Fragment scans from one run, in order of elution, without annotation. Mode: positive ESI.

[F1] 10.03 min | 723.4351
667.4566(100)
667.7888(68)
668.1271(55)
668.4575(28)
226.9550(25)
685.4392(22)
720.6144(22)
721.4971(14)
721.6021(14)
721.5251(14)
90.9778(13)
420.8814(12)
720.4785(11)
668.7874(11)

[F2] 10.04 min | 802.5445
802.5494(100)
783.8795(60)
226.9513(50)
784.2097(48)
783.5312(32)
784.5441(23)
430.9084(18)
498.8991(16)
800.8843(13)
158.9643(13)
362.9272(10)
800.5420(10)
87.0436(10)
566.8795(10)

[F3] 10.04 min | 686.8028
667.4568(100)
667.7916(89)
668.1271(39)
668.4607(27)
686.7988(15)
668.7930(8)
667.1059(6)
666.7767(6)
683.4498(3)

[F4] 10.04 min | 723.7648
667.7877(100)
667.4554(77)
668.1306(59)
720.6180(33)
668.4679(32)
226.9486(22)
685.4405(21)
721.4833(19)
668.7891(17)
721.5978(16)
720.1381(15)
686.4369(15)
352.8883(10)
420.8884(10)

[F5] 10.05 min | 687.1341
667.7907(100)
667.4568(92)
668.1280(58)
668.4568(26)
687.1362(18)
685.4363(16)
668.7943(9)
667.1179(7)
666.7836(6)
226.9507(4)

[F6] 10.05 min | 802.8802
802.8811(100)
783.8723(64)
784.2072(56)
226.9507(55)
783.5436(38)
784.5524(27)
430.9162(17)
498.8978(15)
158.9638(15)
784.8689(12)
362.9246(11)
801.0431(9)
800.5393(9)
799.4828(7)

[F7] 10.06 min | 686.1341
667.4577(100)
667.7908(94)
668.1222(58)
686.1285(25)
668.4597(14)
667.1119(9)
668.3599(5)
666.7725(4)
683.4411(4)
226.9519(4)
668.8107(4)
305.8738(3)
617.5220(3)
683.5356(3)

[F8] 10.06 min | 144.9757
121.9655(100)
131.9606(12)

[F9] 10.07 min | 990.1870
990.1885(100)
988.6624(14)
987.2085(3)
987.7113(2)
988.2158(2)
965.6580(1)
966.1679(1)
986.6872(1)
966.6696(1)
737.5010(1)
226.9494(1)
679.4537(1)
986.1799(1)
988.1525(1)

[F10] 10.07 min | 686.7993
667.7914(100)
667.4551(88)
686.8046(54)
668.1246(52)
668.4625(26)
666.7817(5)
226.9568(4)
683.4382(4)
667.1064(4)
273.1846(4)
668.7984(3)
667.6218(3)
667.6683(3)

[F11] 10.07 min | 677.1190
365.1359(100)
677.1241(88)
337.1047(83)
675.4555(23)
366.1393(22)
338.1060(15)
673.4508(14)
226.9485(14)
214.1321(9)
553.3731(9)
268.9648(7)
266.9696(7)
117.0877(7)
221.9747(7)

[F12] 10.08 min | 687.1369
667.4561(100)
667.7905(96)
687.1371(67)
668.1238(48)
685.4352(24)
668.4568(20)
667.1081(6)
668.7971(4)
226.9489(4)
666.7762(4)
667.3463(3)

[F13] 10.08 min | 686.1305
667.4555(100)
667.7894(84)
686.1255(62)
668.1237(37)
668.4625(10)
226.9516(5)
667.1143(5)
668.0688(5)
503.3114(5)
684.4728(4)
684.4142(4)
90.9762(4)
666.7812(4)
683.4504(3)

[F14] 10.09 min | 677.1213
365.1356(100)
677.1199(88)
337.1009(31)
366.1429(23)
675.4441(19)
631.3965(12)
338.1141(11)
673.4625(9)
226.9483(8)
661.4536(8)
265.9577(6)
295.8958(6)
675.5106(5)
337.0496(5)

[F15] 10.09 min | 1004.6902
226.9501(100)
1004.6878(97)
1003.1735(52)
362.9258(42)
158.9644(39)
337.1018(38)
430.9092(33)
981.1879(23)
1002.2189(21)
227.9536(19)
1002.6631(19)
566.8971(18)
982.1946(18)
220.9950(15)

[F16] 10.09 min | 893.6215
893.6211(100)
226.9512(49)
841.5792(20)
891.6207(16)
467.3117(14)
90.9771(13)
271.1573(13)
331.2416(13)
755.5122(12)
877.8311(12)
880.8464(11)
215.1575(11)
556.8521(11)
874.9289(11)

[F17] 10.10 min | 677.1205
677.1196(100)
365.1369(74)
337.1028(46)
675.4380(21)
366.1374(16)
675.1382(12)
226.9534(11)
631.3995(8)
132.9891(8)
673.4407(8)
158.9653(6)
673.9675(4)
674.5345(4)
90.9753(4)

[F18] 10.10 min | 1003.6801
1003.6824(100)
226.9502(68)
337.1047(53)
362.9219(23)
430.9096(16)
685.4272(13)
1001.6946(13)
338.1089(12)
980.6927(12)
294.9392(11)
702.8587(11)
158.9630(10)
686.4405(10)
561.3862(8)

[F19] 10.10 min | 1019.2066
1019.2079(100)
989.6926(60)
990.1938(59)
1017.6949(39)
226.9527(22)
989.1627(13)
988.6649(13)
990.6777(10)
991.1801(9)
200.9502(8)
158.9643(8)
702.8774(6)
931.1142(6)
1016.6565(5)

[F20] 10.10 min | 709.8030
365.1346(100)
686.7993(89)
687.1376(73)
686.4610(65)
686.1377(62)
226.9495(56)
667.4581(52)
667.7914(46)
639.5005(44)
687.4701(41)
707.4816(33)
687.8087(28)
695.2301(27)
366.1360(27)

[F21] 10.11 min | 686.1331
686.1309(100)
667.4545(56)
667.7910(43)
668.1208(30)
668.4550(15)
684.4775(6)
226.9480(5)
683.4276(5)
362.9224(4)
683.5109(4)
667.1120(4)
267.1765(4)
661.4555(3)
215.1494(3)

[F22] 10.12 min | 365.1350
365.1353(100)
158.9632(14)
226.9501(13)
90.9768(13)
363.2473(3)
243.0987(2)
162.9988(1)
161.0228(1)
252.8875(1)
276.8925(1)
298.9636(1)
199.1726(1)
294.9063(1)
362.2380(1)

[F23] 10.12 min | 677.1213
677.1229(100)
365.1330(60)
337.1062(40)
226.9512(13)
366.1431(13)
675.4487(11)
99.0810(7)
158.9654(7)
338.1023(6)
467.3141(6)
233.1898(5)
337.0411(5)
409.2727(5)
673.9743(5)

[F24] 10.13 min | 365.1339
365.1352(100)
226.9505(16)
90.9765(15)
158.9637(12)
363.2416(1)
227.9483(1)
363.2115(1)
293.2703(1)
229.0524(1)
302.9932(1)

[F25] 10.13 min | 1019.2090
1019.2140(100)
1017.6904(57)
989.6907(25)
990.1926(16)
988.6486(9)
226.9515(7)
990.6805(7)
1016.7416(5)
989.1658(5)
1016.2269(3)
991.1902(3)
364.9267(3)
362.9279(3)
1016.0186(3)

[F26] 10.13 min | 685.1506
667.4559(100)
226.9520(51)
683.4484(49)
667.7888(46)
668.1333(42)
679.4605(36)
621.4209(27)
387.2394(22)
678.7406(21)
685.1414(21)
505.3434(20)
682.8100(19)
158.9621(18)
682.4900(17)

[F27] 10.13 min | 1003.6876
1003.6783(100)
226.9514(46)
337.1062(40)
1001.7222(19)
338.1050(16)
685.4420(14)
362.9250(12)
430.9055(11)
980.6808(9)
1001.2344(9)
686.4399(7)
200.9535(7)
981.1816(7)
999.6705(7)

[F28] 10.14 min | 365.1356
365.1353(100)
90.9771(11)
158.9628(8)
226.9500(8)
243.0965(1)
226.9219(1)
363.2466(1)
298.9734(1)
362.2455(1)
243.0691(1)
339.2445(1)
158.9265(1)
184.8918(1)
331.8279(1)

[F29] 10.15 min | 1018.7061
1018.7043(100)
989.6849(8)
226.9518(8)
1016.2304(3)
990.7024(3)
990.1929(3)
988.6475(3)
1016.7042(3)
994.6723(3)
1015.6887(2)
227.9518(2)
362.9214(2)
995.6714(2)
1016.8008(2)

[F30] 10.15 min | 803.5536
803.5540(100)
226.9487(46)
783.8714(28)
783.5422(16)
784.1996(12)
801.5767(11)
158.9609(9)
784.5543(8)
801.2187(8)
784.8720(6)
800.8975(5)
218.9166(5)
498.8955(5)
802.0038(5)

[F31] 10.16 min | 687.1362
687.1373(100)
685.4358(11)
667.7936(4)
667.4502(4)
668.1285(2)
685.4910(2)
563.3777(1)
305.8704(1)
409.2682(1)
226.9503(1)
505.3323(1)
684.8044(1)
447.2929(1)
371.2436(1)

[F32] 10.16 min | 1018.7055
1018.7031(100)
226.9510(6)
1016.2346(5)
994.6718(5)
1016.7306(5)
989.6918(4)
1015.7238(3)
1015.2178(2)
995.1840(2)
737.4984(2)
988.6381(2)
990.1731(2)
1016.8489(2)
175.1335(1)

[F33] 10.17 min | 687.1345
687.1351(100)
685.4357(7)
667.4520(4)
667.7880(2)
685.1449(2)
668.1210(2)
679.4688(1)
226.9510(1)
267.1760(1)
447.2936(1)
621.4053(1)
186.1237(1)
684.8088(1)
685.5450(1)

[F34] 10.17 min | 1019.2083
1019.2043(100)
1017.6915(35)
1016.7350(3)
994.6763(3)
990.1780(3)
1015.7145(3)
1017.5650(2)
995.1677(2)
989.6828(2)
995.6863(2)
1015.1932(2)
820.6280(2)
1016.2087(2)
737.5100(2)

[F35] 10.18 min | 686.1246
686.1229(100)
667.7924(7)
380.2442(7)
389.2469(7)
667.4530(6)
679.4648(6)
668.1317(5)
563.3753(5)
383.2585(5)
81.0298(4)
467.3080(4)
621.4230(4)
680.1336(4)
683.9041(4)

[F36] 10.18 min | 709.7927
686.7969(100)
687.1323(87)
687.4729(61)
687.8019(44)
365.1340(40)
686.4553(26)
686.1249(22)
706.1377(14)
688.1307(14)
366.1339(8)
707.4796(6)
706.4883(5)
688.4696(5)
706.5475(5)

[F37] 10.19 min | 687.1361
687.1371(100)
685.4363(4)
667.7920(2)
685.1595(2)
667.4528(1)
621.4212(1)
438.2951(1)
668.1300(1)
679.4703(1)
186.1241(1)
325.2220(1)
117.0915(1)
305.8784(1)
267.1728(1)

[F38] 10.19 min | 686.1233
686.1270(100)
684.4647(9)
679.4617(7)
81.0321(6)
505.3237(6)
117.0900(6)
668.1246(6)
226.9511(5)
267.1776(5)
305.8730(5)
389.2511(5)
325.2182(5)
667.4565(5)
438.2922(4)

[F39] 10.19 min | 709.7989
686.8032(100)
687.1382(72)
687.4703(37)
686.4628(18)
365.1372(16)
687.8153(14)
686.1298(8)
366.1412(8)
688.1323(8)
707.4924(7)
226.9501(5)
706.1412(4)
688.4540(4)
706.4790(4)

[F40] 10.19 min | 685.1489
679.4606(100)
371.2339(78)
226.9491(76)
305.8669(76)
683.4517(75)
313.1945(70)
197.1133(68)
685.1497(68)
447.2924(66)
503.3200(66)
563.3770(64)
621.4130(61)
438.2832(59)
467.3165(58)

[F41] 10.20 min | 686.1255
686.1308(100)
679.4687(7)
621.4146(6)
380.2475(5)
447.2937(5)
667.4540(5)
351.2268(5)
409.2668(5)
438.2919(5)
389.2520(5)
331.2123(4)
255.1549(4)
496.8326(4)
331.2330(4)

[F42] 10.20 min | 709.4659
687.1402(100)
686.8037(85)
687.4762(65)
687.8105(40)
365.1365(22)
686.1309(16)
706.1516(11)
686.4634(9)
688.1350(5)
705.8221(4)
688.4955(4)
686.7145(4)
337.1093(4)
366.1443(4)

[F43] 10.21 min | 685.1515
685.1498(100)
389.2529(85)
438.2805(66)
387.2382(62)
621.4254(60)
683.4412(59)
505.3335(55)
619.4020(54)
81.0328(51)
681.4748(50)
101.0953(49)
445.2796(49)
503.3220(47)
273.1880(44)

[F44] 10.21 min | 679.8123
677.1246(100)
677.4583(96)
365.1367(95)
676.7854(89)
337.1037(75)
677.7972(43)
117.0909(32)
496.3294(28)
226.9533(27)
366.1481(27)
389.2575(23)
438.2898(23)
678.1251(21)
302.2106(19)

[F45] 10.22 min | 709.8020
687.1394(100)
686.8016(88)
687.4731(55)
687.8055(29)
365.1364(16)
688.1418(13)
686.4611(10)
686.1207(8)
226.9474(5)
706.4722(4)
688.4830(4)

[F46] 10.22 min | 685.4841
305.8738(100)
679.4660(90)
496.3254(78)
467.3064(77)
325.2217(76)
525.3453(74)
267.1772(68)
563.3817(66)
313.1978(63)
621.4113(60)
117.0912(58)
619.4083(57)
409.2657(57)
680.4492(56)

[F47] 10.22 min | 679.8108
365.1349(100)
677.1248(100)
337.1060(89)
676.7915(77)
677.4538(72)
366.1415(39)
247.8319(36)
438.2918(27)
467.3109(25)
496.3286(23)
677.7866(22)
99.0804(18)
678.1301(17)
495.8259(16)

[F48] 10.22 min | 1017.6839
1017.6888(100)
994.6730(16)
995.1873(13)
995.6863(9)
1015.7209(6)
853.6055(5)
988.6677(5)
737.4951(4)
996.1880(4)
969.6691(4)
505.3309(4)
738.5215(4)
226.9519(3)
951.6796(3)

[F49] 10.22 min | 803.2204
803.2211(100)
226.9498(17)
687.1373(6)
783.5404(5)
784.2222(5)
498.8988(5)
430.9134(5)
158.9624(5)
801.2328(5)
783.8828(4)
362.9274(4)
800.5482(4)
801.5632(3)
136.1106(3)

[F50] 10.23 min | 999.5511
337.1042(100)
685.4366(21)
338.1079(18)
686.4413(7)

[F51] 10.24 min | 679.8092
365.1349(100)
676.7887(83)
247.8294(66)
677.1242(58)
677.4401(58)
607.3911(55)
677.4097(53)
663.4568(51)
337.1078(47)
496.3269(41)
664.4559(39)
226.9506(37)
447.2961(35)
438.2880(34)

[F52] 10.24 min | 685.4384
685.4386(100)
679.4691(1)
267.1800(1)

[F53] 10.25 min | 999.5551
337.1052(100)
338.1094(19)
685.4378(17)
686.4396(7)

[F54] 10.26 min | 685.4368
685.4371(100)
679.4666(1)

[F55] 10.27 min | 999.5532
337.1046(100)
685.4362(20)
338.1089(17)
686.4387(7)

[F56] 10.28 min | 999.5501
337.1031(100)
338.1066(19)
685.4326(17)
686.4393(6)

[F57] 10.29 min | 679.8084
663.4515(100)
365.1312(88)
677.4015(74)
337.1032(65)
409.2672(60)
438.2853(60)
495.2651(52)
467.3038(51)
117.0900(48)
267.1765(46)
496.3288(42)
175.1304(40)
226.9506(40)
607.3851(38)

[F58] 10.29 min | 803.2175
803.2197(100)
136.1112(7)
226.9487(7)
498.8976(4)
800.5440(4)
784.5328(3)
140.1425(3)
783.5354(3)
687.1478(3)
801.5779(3)
783.8783(3)
784.1971(3)
430.9016(3)
801.2354(2)

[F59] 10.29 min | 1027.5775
365.1336(100)
366.1380(24)
685.4333(11)
226.9493(9)
1025.6621(6)
362.9225(5)
686.4333(5)
158.9613(4)
367.1396(4)

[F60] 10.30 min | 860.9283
860.9277(100)
857.6726(13)
226.9485(12)
858.6756(8)
803.5538(8)
803.2119(7)
201.0660(6)
362.9355(6)
859.2567(6)
802.8995(6)
803.8903(5)
858.5829(5)
841.9086(4)
858.9322(4)

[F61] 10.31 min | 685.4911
679.4620(100)
447.2893(72)
389.2547(68)
81.0311(60)
563.3699(57)
621.4093(53)
680.4548(50)
331.2090(48)
267.1766(45)
247.8281(44)
438.7903(44)
445.2733(43)
213.1083(42)
186.1241(41)

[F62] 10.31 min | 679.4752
365.1369(100)
409.2687(50)
677.4037(49)
663.4527(43)
337.1048(42)
366.1436(36)
438.2878(32)
496.3261(31)
117.0910(31)
467.3104(31)
467.8133(30)
248.1648(28)
677.4770(28)
380.2505(24)

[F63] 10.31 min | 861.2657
861.2635(100)
857.6619(14)
858.6768(13)
803.2135(11)
859.5872(7)
226.9545(6)
859.6674(6)
857.6082(5)
687.8007(5)
201.0719(5)
802.9072(4)
842.9197(4)
158.9692(3)
804.2284(3)

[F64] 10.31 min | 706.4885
687.1369(100)
686.8033(71)
687.4724(51)
687.8027(21)
226.9517(11)
365.1347(6)
688.1434(5)
430.9119(4)
158.9622(4)
362.9248(3)

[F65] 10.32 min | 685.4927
389.2520(100)
447.2959(93)
409.2698(81)
467.3101(72)
679.4613(72)
505.3358(71)
525.3562(60)
273.1869(55)
117.0905(52)
247.8323(51)
387.2415(49)
503.3127(48)
380.2450(47)
99.0800(46)

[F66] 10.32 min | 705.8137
687.1390(100)
686.8050(92)
687.4747(55)
705.8121(27)
226.9518(25)
687.8098(18)
430.9138(13)
365.1330(9)
688.1432(6)
362.9301(6)
158.9630(5)
686.1272(4)
687.0665(3)
686.4509(3)

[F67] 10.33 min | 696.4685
696.4691(100)
226.9530(36)
680.7136(18)
692.7936(14)
692.4612(10)
694.8281(10)
422.8911(8)
630.5304(7)
90.9782(7)
693.4202(7)
286.1859(6)
680.9775(6)
117.0912(6)
563.3757(5)

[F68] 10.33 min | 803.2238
803.2250(100)
801.5747(6)
226.9515(5)
801.2407(4)
498.9020(3)
430.9123(3)
362.9265(2)
467.3153(2)
687.4835(2)
686.8066(1)
566.8883(1)
136.1114(1)
800.5477(1)
634.8707(1)

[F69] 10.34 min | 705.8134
687.1406(100)
686.8058(96)
687.4724(71)
705.8114(44)
226.9509(26)
687.8103(23)
430.9151(18)
365.1356(12)
158.9642(6)
688.1308(6)
687.0360(4)
362.9303(4)
686.1347(3)
366.1396(3)

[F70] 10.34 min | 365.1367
365.1366(100)
90.9765(18)
226.9506(15)
158.9648(13)
363.2478(2)
296.9967(2)
159.9692(1)
162.9957(1)
229.0104(1)
230.9744(1)
226.9011(1)
226.9203(1)
227.9522(1)
243.0899(1)

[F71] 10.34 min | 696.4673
696.4683(100)
226.9534(15)
693.1295(15)
680.7170(10)
680.4648(10)
488.8719(9)
158.9631(7)
258.1655(6)
81.0323(6)
692.7891(6)
694.5063(6)
437.2822(6)
693.9059(5)
694.4612(5)

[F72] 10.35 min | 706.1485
687.1413(100)
686.8044(91)
687.4750(67)
706.1484(59)
226.9509(19)
687.8047(17)
365.1370(14)
430.9135(12)
362.9233(8)
158.9645(7)
688.1473(6)
498.9025(6)
686.4689(4)
704.4747(3)

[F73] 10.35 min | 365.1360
365.1366(100)
90.9772(15)
226.9518(10)
158.9637(9)
243.0952(1)
129.9876(1)
310.6957(1)
227.9536(1)
297.9773(1)
318.2501(1)
363.1623(1)
162.9760(1)
184.8908(1)
298.9719(1)

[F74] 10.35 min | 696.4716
696.4682(100)
226.9512(44)
693.4598(24)
158.9654(20)
694.4779(19)
247.8271(11)
101.0687(11)
692.8140(11)
680.9708(11)
385.2333(10)
694.8469(8)
296.1257(8)
465.3094(8)
416.3177(8)

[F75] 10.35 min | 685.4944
679.4647(100)
621.4131(59)
380.2447(58)
525.3551(55)
467.3054(53)
496.3328(51)
447.2936(50)
389.2427(48)
438.2914(46)
271.1501(45)
682.1127(45)
563.3806(45)
619.4193(44)
313.1967(44)

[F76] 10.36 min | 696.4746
696.4715(100)
226.9519(19)
416.3222(10)
693.4545(7)
267.1713(6)
694.7236(6)
680.7150(4)
694.4888(4)
694.5596(4)
680.9615(4)
385.2303(4)
101.0943(3)
417.2691(3)
694.8033(3)

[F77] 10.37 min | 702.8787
226.9518(100)
430.9135(74)
158.9655(32)
699.4761(17)
362.9271(13)
566.8946(13)
686.8030(13)
417.2586(13)
294.9389(10)
365.1345(10)
498.8994(10)
417.3164(9)
699.8271(8)
432.9824(8)

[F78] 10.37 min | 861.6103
861.5999(100)
857.6721(23)
858.6778(20)
859.6769(8)
226.9563(7)
802.9001(6)
803.2209(5)
858.5861(4)
803.8795(4)
859.5015(4)
175.1330(4)
859.0576(4)
795.5381(4)
803.5590(4)

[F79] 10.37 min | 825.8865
803.2238(100)
803.5601(99)
802.8856(73)
822.2441(26)
803.8890(24)
822.5806(19)
821.8786(17)
823.5431(16)
804.2227(15)
226.9508(15)
822.9050(14)
821.6124(13)
822.5356(13)
687.1287(12)

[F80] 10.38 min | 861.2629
861.2631(100)
857.6667(22)
858.6680(12)
226.9467(8)
803.2249(8)
859.6234(8)
803.5703(5)
857.6015(4)
859.6746(4)
158.9651(3)
525.8500(3)
859.2791(3)
706.4907(3)
858.5808(3)

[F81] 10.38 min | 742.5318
742.5360(100)
460.2794(75)
687.1401(60)
686.8024(58)
687.4723(42)
461.2808(31)
739.1646(19)
430.9171(16)
226.9469(14)
740.1575(14)
687.8096(14)
158.9639(11)
721.4741(10)
713.0887(9)

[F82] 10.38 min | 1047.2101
1047.2124(100)
1018.7032(35)
226.9495(28)
1019.2120(21)
1024.2013(11)
362.9311(9)
158.9644(8)
430.9133(8)
1044.7067(7)
1019.7057(6)
1017.6809(5)
1023.6979(5)
1044.2219(5)
1045.2341(5)

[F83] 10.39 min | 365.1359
365.1347(100)
90.9765(12)
226.9501(11)
158.9629(9)
363.2500(1)
228.9521(1)
129.9893(1)
160.9634(1)
101.0733(1)
363.1705(1)
227.9471(1)
174.0947(1)

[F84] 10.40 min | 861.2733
861.2618(100)
857.6646(18)
858.6638(14)
226.9518(10)
802.8887(9)
859.6788(8)
859.6064(7)
803.2150(7)
803.5554(5)
661.4431(3)
859.4971(3)
859.2762(2)
687.4759(2)
855.6449(2)

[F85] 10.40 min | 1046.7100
1046.7100(100)
226.9502(45)
1019.2135(25)
430.9128(19)
1018.7145(19)
158.9628(10)
362.9320(8)
1019.7408(7)
716.5277(6)
838.8387(6)
1019.6870(6)
431.9034(6)
488.8642(5)
1024.1985(5)

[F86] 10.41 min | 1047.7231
1047.7242(100)
226.9513(18)
1019.2189(8)
1018.7371(7)
362.9301(7)
1019.7150(7)
1044.7463(5)
1046.1962(5)
1020.1902(4)
1045.2642(4)
1045.2150(3)
87.0445(3)
1045.7419(3)
1018.1912(3)

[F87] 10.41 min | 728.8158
685.4382(100)
706.1490(50)
706.4883(49)
686.4379(47)
706.8229(32)
705.8057(27)
705.4778(23)
707.1552(21)
725.1501(10)
226.9496(8)
726.4766(8)
687.8158(7)
686.8109(6)
687.1442(6)

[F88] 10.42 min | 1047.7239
1047.7268(100)
226.9496(8)
1018.6943(5)
1019.1918(5)
1045.2581(3)
1024.2109(3)
1044.2340(3)
158.9629(3)
498.9056(3)
430.9091(3)
1024.7057(2)
362.9256(2)
1023.7061(2)
1045.7781(2)

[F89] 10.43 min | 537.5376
282.2794(100)
537.5364(59)
283.2827(23)
281.2954(20)
299.3067(19)
200.9534(6)
336.9294(5)
162.9993(5)
300.3070(5)
90.9763(4)
226.9514(4)
284.2897(3)

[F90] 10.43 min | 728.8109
685.4393(100)
706.1485(73)
686.4416(64)
706.4830(53)
705.4759(36)
706.8218(36)
707.1511(27)
705.8173(21)
687.4451(15)
226.9524(13)
687.4760(12)
687.1464(11)
725.4908(7)
707.4938(7)

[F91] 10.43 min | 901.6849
559.5188(100)
899.9577(91)
899.6179(43)
226.9520(39)
560.5272(39)
362.9270(17)
158.9614(15)
365.1385(13)
898.9395(10)
899.1457(6)
898.6219(6)
897.9718(6)
861.2625(5)
899.2588(5)

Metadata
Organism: Homo sapiens
Mass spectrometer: maXis
Preparation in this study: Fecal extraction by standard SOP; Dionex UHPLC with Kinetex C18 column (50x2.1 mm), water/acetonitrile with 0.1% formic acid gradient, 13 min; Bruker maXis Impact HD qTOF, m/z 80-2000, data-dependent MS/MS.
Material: feces
Data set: Danone fermentation study
Accession: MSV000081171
